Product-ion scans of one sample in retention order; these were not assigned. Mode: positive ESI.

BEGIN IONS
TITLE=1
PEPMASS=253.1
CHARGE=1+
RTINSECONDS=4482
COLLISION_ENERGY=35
128.9 14
129.9 9
150.9 100
152.0 91
168.1 12
180.1 7
186.0 4
198.2 9
212.2 6
224.6 4
226.0 21
236.0 9
239.0 42
253.3 8
END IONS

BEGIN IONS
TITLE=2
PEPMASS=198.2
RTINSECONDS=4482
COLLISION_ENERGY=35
66.8 18
68.9 51
80.9 47
82.9 100
92.9 31
94.9 54
97.0 98
99.9 33
106.9 57
111.0 25
113.9 31
121.0 46
128.0 19
180.1 22
END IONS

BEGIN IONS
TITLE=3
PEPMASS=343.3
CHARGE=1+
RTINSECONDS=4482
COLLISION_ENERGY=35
295.1 3
308.2 5
326.2 100
327.1 4
END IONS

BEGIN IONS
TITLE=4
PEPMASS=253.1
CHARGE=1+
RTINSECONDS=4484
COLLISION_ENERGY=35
129.0 16
130.0 11
151.0 100
151.9 90
153.0 14
167.2 5
185.0 9
186.0 9
197.0 8
198.1 8
226.1 18
236.1 24
238.1 13
239.1 29
END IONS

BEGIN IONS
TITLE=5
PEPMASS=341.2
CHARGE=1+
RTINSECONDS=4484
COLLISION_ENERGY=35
307.2 4
325.2 100
END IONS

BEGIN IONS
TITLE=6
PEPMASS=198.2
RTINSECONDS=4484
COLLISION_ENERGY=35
68.8 51
78.9 26
80.9 66
82.8 100
92.9 49
94.9 51
96.9 98
99.9 41
107.0 54
111.0 36
114.0 38
121.0 46
128.0 26
180.0 24
END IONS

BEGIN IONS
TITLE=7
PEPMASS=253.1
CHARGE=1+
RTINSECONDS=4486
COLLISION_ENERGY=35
128.9 11
129.9 11
150.9 100
152.0 97
168.1 9
179.9 11
195.1 7
198.1 7
226.1 19
236.0 14
238.3 7
239.1 30
240.1 5
253.1 34
END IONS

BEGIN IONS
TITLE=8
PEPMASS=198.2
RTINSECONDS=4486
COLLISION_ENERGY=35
68.8 48
80.9 36
82.9 81
92.9 36
94.9 55
96.9 100
99.9 28
106.9 57
111.0 30
114.0 25
121.0 43
125.0 19
128.1 19
180.1 23
END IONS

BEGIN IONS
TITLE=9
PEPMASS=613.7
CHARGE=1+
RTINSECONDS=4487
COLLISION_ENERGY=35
268.9 24
306.4 48
307.4 100
327.0 19
349.3 35
353.1 38
415.3 32
448.4 20
455.2 23
553.6 23
595.3 74
596.3 39
597.3 20
607.0 19
END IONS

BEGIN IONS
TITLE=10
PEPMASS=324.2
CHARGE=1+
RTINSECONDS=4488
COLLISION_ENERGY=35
212.1 4
268.1 100
END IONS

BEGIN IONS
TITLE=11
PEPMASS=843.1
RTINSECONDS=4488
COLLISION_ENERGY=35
372.1 17
558.1 68
644.9 15
658.9 26
698.9 28
731.0 46
795.7 24
797.3 100
804.6 32
806.0 31
824.4 57
825.5 19
833.2 64
842.7 26
END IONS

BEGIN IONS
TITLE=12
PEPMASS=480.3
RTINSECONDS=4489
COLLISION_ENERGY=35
199.1 42
304.7 32
308.2 31
311.0 36
402.3 41
407.0 59
421.1 38
426.6 32
435.4 45
438.4 83
449.1 46
452.5 100
462.1 49
462.8 41
END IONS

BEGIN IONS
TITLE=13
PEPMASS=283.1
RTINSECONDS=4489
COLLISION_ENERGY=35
88.9 8
132.9 7
135.0 6
149.1 5
150.9 8
177.0 8
240.0 43
241.0 12
241.9 8
247.3 20
265.1 58
268.0 100
269.1 10
283.2 33
END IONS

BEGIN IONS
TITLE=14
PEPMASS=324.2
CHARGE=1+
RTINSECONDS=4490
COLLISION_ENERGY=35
212.0 3
268.1 100
306.3 2
END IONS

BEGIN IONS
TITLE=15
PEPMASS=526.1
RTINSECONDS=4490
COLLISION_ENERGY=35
351.2 47
370.2 46
393.3 38
465.6 43
466.4 83
467.4 35
477.2 41
479.3 35
482.3 60
486.3 38
489.6 52
507.3 100
508.1 73
509.1 60
END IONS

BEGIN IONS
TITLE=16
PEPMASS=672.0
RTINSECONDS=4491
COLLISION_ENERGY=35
277.3 23
311.2 24
322.3 16
371.3 17
399.0 26
408.9 16
441.2 21
443.5 38
455.1 27
512.8 38
565.4 26
625.8 33
653.3 91
654.3 100
END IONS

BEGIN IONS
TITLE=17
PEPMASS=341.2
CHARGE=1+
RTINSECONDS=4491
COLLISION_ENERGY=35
135.1 3
149.9 3
232.0 2
248.2 5
300.4 2
306.2 5
311.1 2
324.3 100
325.2 2
END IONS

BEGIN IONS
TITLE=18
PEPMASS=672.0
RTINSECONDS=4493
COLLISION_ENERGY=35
294.9 42
374.9 36
411.3 53
471.3 35
481.3 45
496.5 64
513.3 42
515.4 51
583.2 35
589.1 36
642.3 82
652.8 68
653.4 36
655.5 100
END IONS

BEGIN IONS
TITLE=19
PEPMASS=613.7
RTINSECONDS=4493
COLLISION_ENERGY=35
305.4 37
307.2 56
331.0 28
367.3 40
369.4 37
443.8 28
454.4 31
455.2 93
469.2 30
554.0 55
564.5 42
567.1 26
581.6 27
595.5 100
END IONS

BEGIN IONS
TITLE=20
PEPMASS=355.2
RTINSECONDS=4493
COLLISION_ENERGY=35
225.1 2
243.1 5
261.2 3
267.1 3
282.4 4
295.2 3
309.1 5
313.8 46
319.3 6
331.6 8
332.5 2
337.3 100
END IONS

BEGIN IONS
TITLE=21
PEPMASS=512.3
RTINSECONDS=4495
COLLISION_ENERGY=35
286.1 14
373.3 26
399.5 25
438.9 31
454.1 14
459.3 29
467.5 21
476.1 15
477.2 23
480.6 28
493.7 74
494.6 28
495.3 100
496.9 15
END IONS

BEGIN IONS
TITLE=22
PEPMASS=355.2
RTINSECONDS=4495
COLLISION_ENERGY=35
201.1 3
243.3 3
261.2 4
267.0 3
282.4 5
295.2 2
297.3 2
309.2 2
313.8 46
327.2 2
331.4 3
332.0 6
337.2 100
354.8 2
END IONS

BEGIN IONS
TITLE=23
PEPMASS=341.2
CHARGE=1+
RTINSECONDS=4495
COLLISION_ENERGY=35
293.2 3
300.8 3
306.2 2
324.2 100
325.0 3
333.2 2
END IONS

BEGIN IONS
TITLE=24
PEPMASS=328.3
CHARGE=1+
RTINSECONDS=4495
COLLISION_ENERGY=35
97.0 3
129.1 3
228.0 5
250.3 9
268.2 4
282.2 15
287.1 3
292.1 4
297.1 3
300.1 5
300.9 3
310.2 100
311.0 10
328.1 5
END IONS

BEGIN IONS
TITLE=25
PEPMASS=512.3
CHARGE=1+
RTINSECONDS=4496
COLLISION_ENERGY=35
173.2 11
273.2 18
297.0 26
327.4 14
336.9 16
346.8 14
371.0 12
390.7 16
445.5 11
449.2 13
476.0 21
493.9 45
494.9 100
495.6 16
END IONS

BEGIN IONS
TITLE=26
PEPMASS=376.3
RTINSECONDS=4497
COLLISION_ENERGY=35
120.9 9
271.7 9
273.0 11
293.2 7
300.2 8
305.4 19
308.2 11
313.2 10
327.2 9
341.2 100
345.0 10
358.2 65
359.2 39
361.2 7
END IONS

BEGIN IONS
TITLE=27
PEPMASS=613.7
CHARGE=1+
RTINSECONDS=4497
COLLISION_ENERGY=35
307.4 61
308.4 25
309.6 32
349.2 48
397.1 30
423.1 25
455.1 44
465.3 39
472.5 39
494.1 30
567.2 24
568.5 26
595.2 100
596.4 38
END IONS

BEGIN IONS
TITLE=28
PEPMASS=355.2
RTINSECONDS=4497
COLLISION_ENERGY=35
225.2 2
243.2 3
267.1 4
297.1 2
309.3 2
313.8 41
319.3 4
331.3 4
332.0 5
337.2 100
END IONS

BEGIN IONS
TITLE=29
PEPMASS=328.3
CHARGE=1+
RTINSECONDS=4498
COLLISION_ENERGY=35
194.0 3
214.1 4
228.1 3
250.1 8
267.4 3
278.9 4
281.7 3
282.3 9
286.5 3
292.2 6
293.1 4
300.2 3
310.2 100
311.1 13
END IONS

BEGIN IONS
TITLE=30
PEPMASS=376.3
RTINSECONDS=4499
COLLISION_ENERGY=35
233.1 14
240.9 17
278.1 11
280.1 12
305.5 21
319.5 15
327.3 17
341.1 86
345.0 11
358.2 41
359.0 100
361.1 22
362.4 10
367.2 20
END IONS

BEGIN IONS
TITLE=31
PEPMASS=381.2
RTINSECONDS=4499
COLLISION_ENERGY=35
263.0 2
293.0 3
308.4 32
321.1 4
323.1 3
337.3 2
339.7 2
345.4 3
353.2 6
361.7 3
363.3 100
364.2 5
END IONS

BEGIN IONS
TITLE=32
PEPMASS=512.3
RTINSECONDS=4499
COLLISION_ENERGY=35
291.0 15
337.1 24
339.4 16
349.2 18
352.1 26
357.3 32
371.4 22
372.1 16
420.6 16
427.9 20
467.5 19
492.2 18
493.8 100
494.8 65
END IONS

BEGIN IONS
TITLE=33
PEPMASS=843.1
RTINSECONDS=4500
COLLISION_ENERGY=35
313.2 45
386.9 44
389.2 27
415.4 60
435.4 49
629.8 42
730.9 79
734.9 46
794.4 44
798.8 36
815.4 100
826.0 64
838.7 31
843.5 32
END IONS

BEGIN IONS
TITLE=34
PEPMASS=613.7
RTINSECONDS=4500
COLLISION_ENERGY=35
281.0 21
305.2 42
307.4 81
309.1 24
377.5 40
429.5 23
441.4 20
455.3 41
510.1 20
525.2 47
577.4 33
595.6 100
596.5 21
613.6 24
END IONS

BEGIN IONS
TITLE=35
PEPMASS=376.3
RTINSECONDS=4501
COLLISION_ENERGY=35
236.9 29
305.5 38
308.4 31
309.7 15
313.1 19
316.3 13
327.0 45
331.1 12
334.8 17
341.3 71
345.0 15
348.0 11
358.3 100
359.2 98
END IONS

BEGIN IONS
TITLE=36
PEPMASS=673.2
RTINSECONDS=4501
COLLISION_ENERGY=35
350.3 29
407.3 22
415.3 34
434.8 29
451.5 26
473.2 23
513.3 24
590.6 32
627.3 24
631.4 36
637.5 24
650.9 24
654.7 100
655.4 41
END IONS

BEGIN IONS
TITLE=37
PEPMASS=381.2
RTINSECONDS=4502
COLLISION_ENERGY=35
235.1 2
253.1 2
307.3 3
308.4 31
323.1 6
334.9 3
337.3 4
345.4 4
353.2 3
354.2 2
357.8 3
363.2 100
364.2 5
372.3 7
END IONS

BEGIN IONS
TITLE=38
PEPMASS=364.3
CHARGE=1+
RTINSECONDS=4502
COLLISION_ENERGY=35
128.8 10
132.9 13
167.0 10
259.6 11
277.2 13
306.2 10
308.7 15
315.2 9
333.2 22
346.2 100
347.1 42
354.4 18
355.5 16
361.2 13
END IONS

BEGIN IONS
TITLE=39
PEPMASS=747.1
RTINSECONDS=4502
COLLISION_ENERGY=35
233.3 32
283.2 48
503.2 28
513.3 28
523.3 64
574.3 52
670.4 39
675.5 52
679.8 48
686.1 54
710.8 40
728.2 100
729.1 31
746.9 34
END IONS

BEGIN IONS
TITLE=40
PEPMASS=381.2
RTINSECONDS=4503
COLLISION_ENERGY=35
222.9 3
293.2 4
307.8 3
308.4 39
321.1 2
323.1 2
335.1 3
339.9 4
353.3 3
363.2 100
364.0 7
371.6 3
END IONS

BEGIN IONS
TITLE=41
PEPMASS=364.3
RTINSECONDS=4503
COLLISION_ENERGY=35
108.9 12
141.1 10
223.2 11
272.0 13
277.1 18
310.1 11
322.9 12
328.1 22
328.8 12
332.8 10
346.1 100
347.2 55
355.0 45
355.9 33
END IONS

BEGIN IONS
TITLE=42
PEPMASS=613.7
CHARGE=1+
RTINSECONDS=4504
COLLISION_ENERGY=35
223.2 51
302.1 44
306.2 92
384.2 46
415.1 61
521.6 42
567.2 79
568.0 37
577.4 53
585.5 42
593.4 39
594.5 100
595.3 87
596.4 87
END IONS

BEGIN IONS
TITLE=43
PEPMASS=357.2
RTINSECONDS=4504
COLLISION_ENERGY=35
160.8 3
175.1 2
245.3 8
263.2 2
311.1 3
316.0 5
321.2 7
339.2 100
348.4 2
END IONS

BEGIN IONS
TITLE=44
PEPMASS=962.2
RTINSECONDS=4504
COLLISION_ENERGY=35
527.2 18
537.9 29
572.3 43
729.2 21
734.6 39
762.6 51
833.7 34
912.2 100
917.6 19
927.2 9
943.8 66
944.6 12
END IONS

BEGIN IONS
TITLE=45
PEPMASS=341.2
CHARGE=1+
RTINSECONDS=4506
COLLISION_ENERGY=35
307.3 4
325.2 100
END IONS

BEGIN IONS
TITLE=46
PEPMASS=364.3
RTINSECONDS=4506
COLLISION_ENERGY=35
177.2 14
195.2 21
223.9 16
234.9 18
277.0 10
297.2 13
306.3 13
319.3 10
328.3 22
333.3 15
336.5 10
346.1 100
347.2 42
355.0 20
END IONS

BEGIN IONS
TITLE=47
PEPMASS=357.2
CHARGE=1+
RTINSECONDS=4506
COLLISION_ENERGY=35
139.1 2
245.2 2
263.2 5
269.2 4
311.1 2
314.8 3
315.8 5
321.1 5
339.3 100
END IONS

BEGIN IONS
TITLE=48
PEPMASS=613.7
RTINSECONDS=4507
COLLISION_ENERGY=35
237.1 67
305.5 31
349.4 28
353.1 28
373.2 34
455.1 35
468.9 30
483.0 28
567.6 37
581.3 37
591.0 27
595.0 41
595.6 31
613.4 100
END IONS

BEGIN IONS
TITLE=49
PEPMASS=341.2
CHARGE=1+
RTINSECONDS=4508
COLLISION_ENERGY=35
307.3 4
325.2 100
END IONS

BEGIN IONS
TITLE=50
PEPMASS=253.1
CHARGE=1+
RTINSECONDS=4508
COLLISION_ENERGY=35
129.9 10
150.9 100
151.9 86
166.0 5
168.1 4
179.8 7
183.3 5
198.0 10
212.9 5
225.3 5
226.1 13
236.0 16
239.1 26
253.1 18
END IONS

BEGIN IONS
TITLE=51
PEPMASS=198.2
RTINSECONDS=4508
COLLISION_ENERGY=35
68.8 62
78.9 30
80.8 63
82.9 100
92.9 42
94.9 52
96.9 97
99.9 45
106.9 87
111.0 38
114.0 44
121.0 69
125.0 25
180.1 32
END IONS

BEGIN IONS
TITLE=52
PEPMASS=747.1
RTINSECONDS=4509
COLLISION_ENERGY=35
225.2 35
261.0 42
337.2 39
407.5 37
438.4 40
501.5 32
549.0 31
640.1 36
664.5 75
667.6 66
701.2 37
728.3 100
729.6 44
746.8 32
END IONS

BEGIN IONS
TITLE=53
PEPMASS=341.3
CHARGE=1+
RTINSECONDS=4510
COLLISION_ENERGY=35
307.2 3
325.2 100
END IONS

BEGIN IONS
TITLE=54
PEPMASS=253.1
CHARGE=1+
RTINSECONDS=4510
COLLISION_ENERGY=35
129.0 6
130.0 6
141.9 5
150.9 99
152.0 100
167.0 4
168.0 6
186.2 7
198.0 9
208.1 5
226.2 13
236.0 10
239.0 28
253.4 16
END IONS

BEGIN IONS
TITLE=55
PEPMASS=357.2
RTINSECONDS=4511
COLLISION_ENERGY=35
160.9 2
195.1 3
245.3 6
263.3 4
283.2 2
311.0 2
313.2 4
315.8 6
321.3 8
325.2 2
339.2 100
END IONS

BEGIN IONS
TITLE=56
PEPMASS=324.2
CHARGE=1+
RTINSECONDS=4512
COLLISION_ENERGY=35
212.1 3
268.1 100
END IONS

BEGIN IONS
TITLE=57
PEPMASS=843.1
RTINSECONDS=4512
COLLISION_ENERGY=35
278.6 20
509.2 53
589.6 22
657.8 63
670.3 44
728.5 53
749.2 21
779.8 100
788.1 20
795.9 32
804.8 49
806.9 64
824.3 50
843.3 46
END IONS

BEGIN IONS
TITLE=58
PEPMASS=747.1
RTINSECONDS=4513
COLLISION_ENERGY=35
315.2 61
489.1 33
512.5 30
544.1 34
571.2 37
587.9 51
631.1 28
642.5 30
672.8 39
698.4 41
700.8 100
709.0 44
727.3 70
728.6 86
END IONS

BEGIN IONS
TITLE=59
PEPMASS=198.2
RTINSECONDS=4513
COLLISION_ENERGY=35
66.8 22
68.9 52
78.9 25
80.9 40
82.8 92
92.9 46
94.9 48
96.8 100
100.0 25
106.9 59
111.0 37
114.0 35
121.0 48
128.0 26
END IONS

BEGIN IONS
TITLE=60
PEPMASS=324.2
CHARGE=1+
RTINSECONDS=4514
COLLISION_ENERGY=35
212.0 4
268.1 100
END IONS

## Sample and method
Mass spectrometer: LTQ-FT (Thermo Fisher Scientific)
Sample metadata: blank injection
Project: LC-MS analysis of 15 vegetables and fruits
